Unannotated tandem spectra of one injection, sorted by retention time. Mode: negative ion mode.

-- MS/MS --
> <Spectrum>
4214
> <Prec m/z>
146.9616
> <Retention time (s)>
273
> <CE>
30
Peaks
44.9985   70
50.9261   57
102.9342   100
118.9673   99

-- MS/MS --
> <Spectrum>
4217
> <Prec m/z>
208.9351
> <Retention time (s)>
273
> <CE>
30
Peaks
58.0052   53
76.9708   100
82.8896   52
114.1430   45
191.0573   75

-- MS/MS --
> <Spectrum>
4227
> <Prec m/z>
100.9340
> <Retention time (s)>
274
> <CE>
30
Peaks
52.0590   3
59.0139   9
73.0297   22
100.9340   100

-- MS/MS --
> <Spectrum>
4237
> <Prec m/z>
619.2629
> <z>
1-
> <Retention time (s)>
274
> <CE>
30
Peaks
69.8716   30
85.0297   63
103.0409   100
146.2105   32
189.3546   33
199.3185   30
456.7517   28

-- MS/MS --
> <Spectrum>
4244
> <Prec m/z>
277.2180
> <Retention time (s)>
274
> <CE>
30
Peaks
111.4014   27
123.1029   29
244.4340   28
277.2197   100

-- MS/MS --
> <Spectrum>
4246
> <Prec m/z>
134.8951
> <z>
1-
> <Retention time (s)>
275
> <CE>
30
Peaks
134.0479   4
134.8677   6
134.8952   100
134.9222   1
134.9392   1
135.0317   2
135.0462   1

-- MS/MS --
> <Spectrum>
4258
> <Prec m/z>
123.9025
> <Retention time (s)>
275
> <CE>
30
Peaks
61.9611   9
94.0307   18
123.9024   100

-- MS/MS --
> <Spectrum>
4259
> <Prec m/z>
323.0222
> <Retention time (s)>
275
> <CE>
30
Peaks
56.4829   79
82.6599   79
83.5981   73
140.4785   76
178.0635   93
294.9488   100
295.0548   71

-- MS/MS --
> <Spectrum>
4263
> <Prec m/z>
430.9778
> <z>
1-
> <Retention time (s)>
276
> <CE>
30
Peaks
96.9794   17
112.0855   18
116.9286   100
194.9065   36
195.1590   16
308.9946   22
429.2965   14

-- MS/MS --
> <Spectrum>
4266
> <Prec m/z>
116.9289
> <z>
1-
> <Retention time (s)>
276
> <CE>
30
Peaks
73.0299   1
99.9262   2
116.9290   100

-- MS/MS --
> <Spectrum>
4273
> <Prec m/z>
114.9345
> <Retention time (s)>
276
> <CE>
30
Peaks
71.0140   6
106.8627   4
114.9345   100

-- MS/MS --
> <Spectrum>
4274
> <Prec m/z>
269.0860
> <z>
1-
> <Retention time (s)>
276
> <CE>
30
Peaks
182.0020   27
200.8822   21
201.0407   35
269.0861   100

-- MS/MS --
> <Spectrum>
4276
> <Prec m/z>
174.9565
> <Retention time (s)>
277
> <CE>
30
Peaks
44.9984   21
112.0489   5
118.9666   10
130.0596   5
146.9617   100
174.9566   8

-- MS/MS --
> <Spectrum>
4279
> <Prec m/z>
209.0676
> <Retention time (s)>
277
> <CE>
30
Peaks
76.9706   44
100.2731   28
158.4022   30
191.0574   45
209.0688   100

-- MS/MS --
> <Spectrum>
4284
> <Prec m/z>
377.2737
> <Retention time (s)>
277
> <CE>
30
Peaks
50.9037   87
55.8097   84
59.7301   91
154.0267   100
162.1258   100
180.6201   88

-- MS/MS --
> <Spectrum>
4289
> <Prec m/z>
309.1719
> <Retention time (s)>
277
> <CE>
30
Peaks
100.9350   15
179.1089   34
246.9561   96
247.9555   17
262.9526   39
264.9671   35
272.9721   39
279.9538   100
280.9565   16
290.9841   51
291.9866   14

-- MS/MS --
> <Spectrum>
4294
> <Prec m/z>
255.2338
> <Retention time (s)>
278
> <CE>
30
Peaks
85.9524   13
255.2335   100

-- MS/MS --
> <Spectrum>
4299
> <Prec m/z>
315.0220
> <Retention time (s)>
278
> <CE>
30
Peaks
106.9844   59
112.0467   54
225.0258   60
269.0174   100

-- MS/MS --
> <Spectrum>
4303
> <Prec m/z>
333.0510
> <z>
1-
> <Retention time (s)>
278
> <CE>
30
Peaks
69.1925   46
93.7376   44
154.9483   100
155.1680   41
193.0976   41

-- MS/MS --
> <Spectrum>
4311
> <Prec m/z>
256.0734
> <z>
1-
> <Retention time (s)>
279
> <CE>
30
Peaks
98.0250   100
116.9286   64
156.0779   35
193.1595   40
211.9798   32
237.8715   79

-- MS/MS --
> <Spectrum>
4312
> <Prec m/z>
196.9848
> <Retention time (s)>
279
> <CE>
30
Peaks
130.9936   15
177.8970   42
178.8932   100
196.9852   50

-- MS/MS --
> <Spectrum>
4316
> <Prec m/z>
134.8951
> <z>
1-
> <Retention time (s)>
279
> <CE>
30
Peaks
99.9261   1
134.8952   100

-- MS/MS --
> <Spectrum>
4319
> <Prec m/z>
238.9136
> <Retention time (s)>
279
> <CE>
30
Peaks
90.1558   40
116.9294   53
133.7157   42
171.2285   43
194.9070   100

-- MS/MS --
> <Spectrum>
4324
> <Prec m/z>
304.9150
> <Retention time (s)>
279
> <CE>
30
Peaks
142.2569   23
146.9638   26
147.2115   21
149.3126   21
174.9570   100
237.4747   21

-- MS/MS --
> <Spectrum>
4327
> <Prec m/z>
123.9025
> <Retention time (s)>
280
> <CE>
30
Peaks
94.0304   10
121.8745   6
123.9025   100

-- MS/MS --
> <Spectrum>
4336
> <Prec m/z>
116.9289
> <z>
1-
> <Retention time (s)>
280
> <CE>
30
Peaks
73.0298   1
99.9262   2
116.9290   100

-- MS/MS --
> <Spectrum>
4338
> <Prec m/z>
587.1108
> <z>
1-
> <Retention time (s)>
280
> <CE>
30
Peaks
99.1196   60
262.7742   57
323.0506   88
363.0663   80
383.0727   66
403.0741   100

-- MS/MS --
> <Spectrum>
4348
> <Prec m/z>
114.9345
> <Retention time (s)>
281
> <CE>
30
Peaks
55.0172   4
56.0110   4
114.9346   100

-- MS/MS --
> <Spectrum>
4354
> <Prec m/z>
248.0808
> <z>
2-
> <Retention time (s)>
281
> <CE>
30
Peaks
55.7752   17
55.8517   22
86.6326   21
110.1585   23
117.9261   18
200.4568   18
248.0809   100
353.6283   18

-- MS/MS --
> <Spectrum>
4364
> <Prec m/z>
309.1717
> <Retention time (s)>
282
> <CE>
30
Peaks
100.9342   14
198.1628   9
209.1544   9
227.2851   8
246.9561   83
247.9559   15
262.9505   43
263.9529   13
264.9669   40
272.9730   27
279.9546   100
280.9550   12
288.1098   8
290.9822   51
291.9881   10
309.1729   17

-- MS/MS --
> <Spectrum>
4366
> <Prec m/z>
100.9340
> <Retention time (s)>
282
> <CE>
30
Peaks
55.0192   1
57.0348   3
59.0140   5
73.0298   15
100.9340   100

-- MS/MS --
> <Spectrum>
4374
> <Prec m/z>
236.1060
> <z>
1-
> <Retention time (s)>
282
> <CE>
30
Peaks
91.9662   6
95.0552   6
97.9781   6
192.1169   39
236.1062   100

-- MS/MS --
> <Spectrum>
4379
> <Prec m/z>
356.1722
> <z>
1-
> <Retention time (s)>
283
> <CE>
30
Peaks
61.2598   88
72.1691   98
94.4751   87
156.4360   81
316.1357   100

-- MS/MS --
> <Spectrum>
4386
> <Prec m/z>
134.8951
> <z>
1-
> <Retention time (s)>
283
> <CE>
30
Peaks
134.0478   4
134.8676   5
134.8952   100
134.9220   1
134.9392   1
135.0316   1
135.0458   1

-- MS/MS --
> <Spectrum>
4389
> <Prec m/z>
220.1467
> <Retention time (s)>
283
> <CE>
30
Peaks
114.8698   9
141.9839   8
193.9247   8
220.1477   100

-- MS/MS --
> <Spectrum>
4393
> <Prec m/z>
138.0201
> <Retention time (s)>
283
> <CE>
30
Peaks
95.9765   6
138.0201   100

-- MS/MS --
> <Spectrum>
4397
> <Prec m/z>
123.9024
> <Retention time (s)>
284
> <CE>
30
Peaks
80.9712   7
123.9025   100

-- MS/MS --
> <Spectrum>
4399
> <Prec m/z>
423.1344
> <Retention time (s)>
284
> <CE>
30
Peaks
60.0474   24
107.9942   23
110.9301   25
146.8578   23
183.9045   22
320.0596   100
323.1171   30
421.2763   27

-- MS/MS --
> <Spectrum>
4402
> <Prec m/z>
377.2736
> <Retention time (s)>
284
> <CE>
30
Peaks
50.0643   71
116.9294   100
291.3127   75
329.2493   100

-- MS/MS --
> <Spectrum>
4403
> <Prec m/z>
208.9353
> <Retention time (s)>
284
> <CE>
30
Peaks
71.0253   51
76.9702   67
81.8892   43
123.0631   45
190.9581   43
191.0576   100

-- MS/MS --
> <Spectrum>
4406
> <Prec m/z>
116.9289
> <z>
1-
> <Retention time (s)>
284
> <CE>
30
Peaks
73.0298   1
99.9261   2
116.9290   100

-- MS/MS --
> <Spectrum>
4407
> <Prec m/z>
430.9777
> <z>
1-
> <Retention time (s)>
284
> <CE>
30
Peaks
116.9290   100
152.8893   10
194.9057   21
227.1526   10
280.7348   11
288.2919   11
308.9943   16

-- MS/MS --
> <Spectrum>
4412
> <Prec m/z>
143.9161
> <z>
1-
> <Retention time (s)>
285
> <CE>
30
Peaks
68.9897   6
99.9262   100
100.9340   9
143.9169   23

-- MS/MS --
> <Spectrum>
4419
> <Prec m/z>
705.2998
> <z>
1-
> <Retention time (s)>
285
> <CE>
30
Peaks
85.0299   100
103.0405   89
314.6951   27
546.5133   28

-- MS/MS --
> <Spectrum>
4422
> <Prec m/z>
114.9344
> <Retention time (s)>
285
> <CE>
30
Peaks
43.4765   3
77.2859   4
114.9346   100

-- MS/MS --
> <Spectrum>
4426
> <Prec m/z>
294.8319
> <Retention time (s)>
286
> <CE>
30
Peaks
71.0142   5
116.9289   19
164.9282   4
207.1762   4
221.1526   31
222.1587   50
223.1617   5
236.1065   14
237.1096   51
238.1120   6
251.1665   7
276.8214   100
277.8207   11
294.8308   18

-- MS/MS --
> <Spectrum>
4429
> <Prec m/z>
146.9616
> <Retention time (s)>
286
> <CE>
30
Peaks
44.9985   83
46.0205   38
50.8952   39
102.9333   56
111.1042   37
118.9671   100

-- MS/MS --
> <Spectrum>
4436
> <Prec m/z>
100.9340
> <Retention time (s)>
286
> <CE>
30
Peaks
57.0347   3
59.0141   4
73.0297   14
100.9340   100

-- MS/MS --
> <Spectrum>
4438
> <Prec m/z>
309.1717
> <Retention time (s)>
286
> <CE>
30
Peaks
99.0094   26
100.9344   9
182.8000   7
209.1560   22
244.9405   11
246.9565   72
261.9438   9
262.9515   43
264.9662   36
272.9731   34
279.9543   100
280.9557   16
290.9818   63
291.9887   17

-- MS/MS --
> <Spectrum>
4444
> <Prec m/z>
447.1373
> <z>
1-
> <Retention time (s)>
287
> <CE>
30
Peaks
173.1794   32
229.8771   38
269.0352   100
373.4216   31
418.0978   37

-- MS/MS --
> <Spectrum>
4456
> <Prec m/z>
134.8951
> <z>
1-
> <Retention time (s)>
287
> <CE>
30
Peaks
134.0479   3
134.8677   5
134.8952   100
134.9221   1
134.9390   1
135.0316   1
135.0461   1

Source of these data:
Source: Acinetobacter johnsonii
Instrument: Thermo Orbitrap Exploris 120
Preparation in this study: Milk culture extracted with methanol and methyl tert-butyl ether, filtered 0.22 um; reversed-phase UHPLC (HSS T3) on Orbitrap, full scan m/z 70-1050, positive and negative ESI; Compound Discoverer.
Sample: material: sterilized milk culture; method: negative ion mode; group: psychrophile; strain: isolate F22; treatment: psychrophilic isolate inoculated, 6.5 C for 10 days
Data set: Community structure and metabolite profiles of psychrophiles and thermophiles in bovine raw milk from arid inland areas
